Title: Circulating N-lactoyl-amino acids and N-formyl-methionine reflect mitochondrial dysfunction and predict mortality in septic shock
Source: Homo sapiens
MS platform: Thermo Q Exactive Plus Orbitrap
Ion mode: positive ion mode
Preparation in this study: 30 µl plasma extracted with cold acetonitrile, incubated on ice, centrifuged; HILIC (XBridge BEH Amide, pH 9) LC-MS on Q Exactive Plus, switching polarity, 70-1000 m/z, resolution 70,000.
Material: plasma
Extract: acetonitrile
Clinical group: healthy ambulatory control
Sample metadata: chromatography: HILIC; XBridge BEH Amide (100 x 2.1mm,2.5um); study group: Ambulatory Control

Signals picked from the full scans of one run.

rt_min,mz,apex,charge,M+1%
2.10,167.107,3.0e4,-,-
2.12,212.118,2.3e5,-,-
2.12,302.243,1.3e5,-,-
2.12,173.071,1.2e5,-,-
2.12,173.128,7.0e4,-,-
2.12,243.134,5.0e4,-,-
2.12,314.147,4.6e4,-,-
2.12,159.113,4.5e4,-,-
2.12,367.267,4.0e4,-,-
2.12,226.107,3.5e4,-,-
2.12,301.118,3.2e4,-,-
2.14,307.201,1.3e5,-,-
2.14,213.160,3.1e4,-,-
2.14,139.075,3.0e4,-,-
2.14,332.165,3.0e4,-,-
2.16,80.049,5.2e5,-,-
2.16,104.107,3.8e5,-,-
2.16,333.144,2.3e5,-,-
2.16,75.055,1.4e5,-,-
2.16,123.047,1.0e5,-,-
2.16,494.361,8.1e4,-,-
2.16,194.103,5.9e4,-,-
2.16,603.534,5.0e4,-,-
2.16,479.334,4.7e4,-,-
2.16,124.039,4.6e4,-,-
2.16,95.085,4.2e4,-,-
2.18,86.096,2.9e5,-,-
2.18,481.348,2.9e5,-,-
2.18,388.153,1.6e5,1,17
2.18,572.369,1.0e5,-,-
2.18,574.317,6.4e4,-,-
2.18,523.179,5.3e4,-,-
2.18,592.469,5.2e4,-,-
2.18,526.333,4.0e4,-,-
2.18,124.897,3.8e4,-,-
2.18,507.363,3.8e4,-,-
2.18,95.024,3.4e4,-,-
2.18,277.199,3.1e4,-,-
2.20,104.071,2.7e5,-,-
2.20,570.356,2.6e5,-,-
2.20,164.074,5.6e4,-,-
2.20,141.066,5.0e4,-,-
2.20,346.286,3.3e4,-,-
2.22,80.049,5.1e5,-,-
2.22,550.386,2.1e5,1,35
2.22,230.140,5.7e4,-,-
2.22,256.263,4.9e4,-,-
2.22,162.055,4.7e4,-,-
2.22,504.345,4.5e4,-,-
2.22,115.123,4.3e4,-,-
2.22,251.048,4.3e4,-,-
2.22,194.092,3.9e4,-,-
2.22,122.060,3.9e4,-,-
2.22,130.586,3.4e4,-,-
2.22,464.312,3.1e4,-,-
2.22,877.803,3.0e4,-,-
2.24,548.370,1.3e5,-,-
2.24,213.123,8.7e4,-,-
2.24,466.329,7.3e4,-,-
2.24,309.206,4.1e4,-,-
2.26,496.310,6.1e5,-,-
2.26,496.302,5.6e5,-,-
2.26,317.251,5.1e5,1,10
2.26,130.159,3.1e5,1,17
2.26,169.097,2.5e5,1,15
2.26,340.248,2.4e5,1,25
2.26,272.201,2.4e5,-,-
2.26,343.267,2.2e5,-,-
2.26,154.063,9.0e4,-,-
2.26,153.072,8.7e4,-,-
2.26,212.164,7.5e4,-,-
2.26,438.297,7.4e4,-,-
2.26,495.975,6.5e4,-,-
2.26,177.112,6.1e4,-,-
2.26,147.055,5.4e4,-,-
2.26,537.374,4.8e4,-,-
2.26,331.267,4.6e4,-,-
2.26,110.060,4.1e4,-,-
2.26,184.097,3.9e4,-,-
2.28,495.327,9.3e5,-,-
2.28,136.039,5.0e5,1,9
2.28,508.340,3.7e5,1,27
2.28,86.096,2.9e5,-,-
2.28,125.000,2.6e5,-,-
2.28,582.423,2.5e5,1,33
2.28,520.299,2.1e5,-,-
2.28,154.050,1.9e5,-,-
2.28,205.122,1.8e5,-,-
2.28,124.083,1.4e5,-,-
2.28,173.078,1.0e5,-,-
2.28,496.714,6.5e4,-,-
2.28,466.292,5.5e4,-,-
2.28,994.679,4.5e4,-,-
2.28,973.623,4.0e4,-,-
2.28,124.334,4.0e4,-,-
2.28,198.112,3.7e4,-,-
2.28,195.138,3.7e4,-,-
2.28,71.073,3.6e4,-,-
2.28,442.352,3.5e4,-,-
2.28,563.329,3.5e4,-,-
2.30,496.280,9.0e4,-,-
2.30,532.337,7.0e4,1,36
2.30,468.343,4.2e4,-,-
2.30,71.072,3.6e4,-,-
2.32,328.248,6.7e5,-,-
2.32,104.107,4.2e5,-,-
2.32,479.296,4.0e5,-,-
2.32,580.409,3.5e5,-,-
2.32,130.086,2.5e5,-,-
2.32,470.314,1.0e5,-,-
2.32,528.309,9.6e4,-,-
2.32,222.149,9.5e4,-,-
2.32,440.277,9.2e4,-,-
2.32,484.330,7.8e4,-,-
2.32,963.639,7.2e4,1,37
2.32,251.127,7.2e4,-,-
2.32,167.056,6.8e4,-,-
2.32,124.076,6.3e4,-,-
2.32,279.159,5.8e4,-,-
2.32,273.204,5.7e4,-,-
2.32,548.360,5.6e4,-,-
2.32,206.067,4.5e4,-,-
2.32,214.089,4.0e4,-,-
2.32,977.654,3.9e4,-,-
2.32,399.346,3.5e4,-,-
2.34,578.392,7.4e5,1,30
2.34,116.071,7.4e5,1,7
2.34,526.292,6.2e5,1,28
2.34,80.049,5.3e5,-,-
2.34,183.113,3.9e5,1,10
2.34,503.295,3.4e5,-,-
2.34,86.096,3.1e5,-,-
2.34,558.295,2.9e5,1,29
2.34,483.364,2.4e5,1,21
2.34,177.066,1.9e5,-,-
2.34,127.086,1.1e5,-,-
2.34,502.328,1.0e5,-,-
2.34,989.655,8.8e4,1,48
2.34,530.321,5.6e4,-,-
2.34,230.175,5.3e4,-,-
2.34,130.083,5.2e4,-,-
2.34,108.044,4.8e4,-,-
2.34,327.216,4.8e4,-,-
2.34,138.066,4.1e4,-,-
2.34,387.293,3.9e4,-,-
2.34,146.980,3.4e4,-,-
2.34,335.196,3.1e4,-,-
2.34,110.184,3.0e4,-,-
2.36,259.176,8.9e4,-,-
2.36,452.277,6.5e4,-,-
2.36,89.071,4.5e4,-,-
2.36,182.081,3.8e4,-,-
2.36,449.308,3.4e4,-,-
2.36,210.112,3.2e4,-,-
2.36,317.189,3.2e4,-,-
2.38,136.039,5.9e5,-,-
2.38,362.253,8.0e4,-,-
2.38,496.216,7.8e4,-,-
2.38,492.307,5.9e4,-,-
2.38,496.453,5.5e4,-,-
2.38,85.040,5.3e4,-,-
2.38,168.113,5.3e4,-,-
2.38,538.349,4.8e4,-,-
2.38,997.622,4.1e4,-,-
2.38,235.173,4.0e4,-,-
2.38,416.336,3.9e4,-,-
2.38,123.092,3.4e4,-,-
2.38,194.081,3.3e4,-,-
2.38,346.009,3.3e4,-,-
2.40,482.360,8.9e5,-,-
2.40,534.295,8.5e5,1,28
2.40,480.309,7.1e5,1,29
2.40,329.251,1.5e5,-,-
2.40,338.232,1.0e5,1,25
2.40,151.061,1.0e5,-,-
2.40,279.170,7.9e4,-,-
2.40,412.305,7.5e4,-,-
2.40,552.377,7.4e4,-,-
2.40,180.102,7.1e4,-,-
2.40,241.093,7.1e4,-,-
2.40,305.186,6.8e4,-,-
2.40,147.076,6.0e4,-,-
2.40,176.139,4.0e4,-,-
2.40,526.360,3.8e4,-,-
2.40,832.583,3.7e4,-,-
2.40,226.107,3.6e4,-,-
2.40,176.070,3.5e4,-,-
2.40,777.986,3.1e4,-,-
2.42,454.292,5.8e5,1,21
2.42,160.097,3.9e5,-,-
2.42,175.048,2.4e5,-,-
2.42,516.306,2.3e5,1,24
2.42,504.308,1.7e5,1,30
2.42,540.364,1.6e5,1,44
2.42,386.290,1.4e5,-,-
2.42,104.992,1.1e5,-,-
2.42,448.306,8.1e4,-,-
2.42,134.081,7.9e4,-,-
2.42,524.274,7.5e4,-,-
2.42,293.186,5.3e4,-,-
